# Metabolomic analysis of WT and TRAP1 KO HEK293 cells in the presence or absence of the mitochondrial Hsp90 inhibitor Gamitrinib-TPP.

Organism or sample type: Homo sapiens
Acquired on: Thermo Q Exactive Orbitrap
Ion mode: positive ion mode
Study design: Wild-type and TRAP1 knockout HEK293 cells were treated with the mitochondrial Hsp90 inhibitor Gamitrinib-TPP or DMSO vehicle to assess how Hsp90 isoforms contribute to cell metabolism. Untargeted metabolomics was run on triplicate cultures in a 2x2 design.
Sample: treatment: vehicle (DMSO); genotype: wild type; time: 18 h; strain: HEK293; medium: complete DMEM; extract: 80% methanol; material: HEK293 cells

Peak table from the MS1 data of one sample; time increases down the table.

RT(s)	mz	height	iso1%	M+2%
647	477.161	7.0e4	-	-
649	193.058	2.2e5	-	-
649	167.021	1.5e5	-	-
650	147.109	2.4e5	-	-
650	505.160	2.2e5	-	-
650	462.124	1.4e5	-	-
650	718.021	7.6e4	-	-
651	194.084	2.1e5	-	-
651	484.106	2.0e5	-	-
651	375.065	2.0e5	-	-
651	128.071	1.9e5	-	-
651	354.010	1.6e5	-	-
652	122.096	2.0e5	-	-
652	331.101	1.7e5	-	-
652	148.061	1.2e5	-	-
652	331.091	1.2e5	-	-
652	247.035	1.2e5	-	-
652	72.081	1.2e5	-	-
652	96.044	1.0e5	-	-
652	417.049	5.6e4	-	-
652	96.056	3.1e4	-	-
653	273.108	2.0e5	-	-
653	149.077	1.7e5	-	-
653	289.049	1.6e5	-	-
653	80.049	1.3e5	-	-
653	185.165	1.2e5	-	-
653	264.089	1.1e5	-	-
653	90.091	1.0e5	-	-
653	112.076	4.4e4	-	-
654	100.076	2.2e5	-	-
654	323.093	1.4e5	-	-
654	301.111	1.2e5	-	-
654	513.126	1.2e5	-	-
654	99.055	1.1e5	-	-
654	337.097	1.1e5	-	-
654	136.076	1.0e5	-	-
654	147.127	8.7e4	-	-
654	264.973	8.5e4	-	-
654	158.096	8.3e4	-	-
654	239.139	8.3e4	-	-
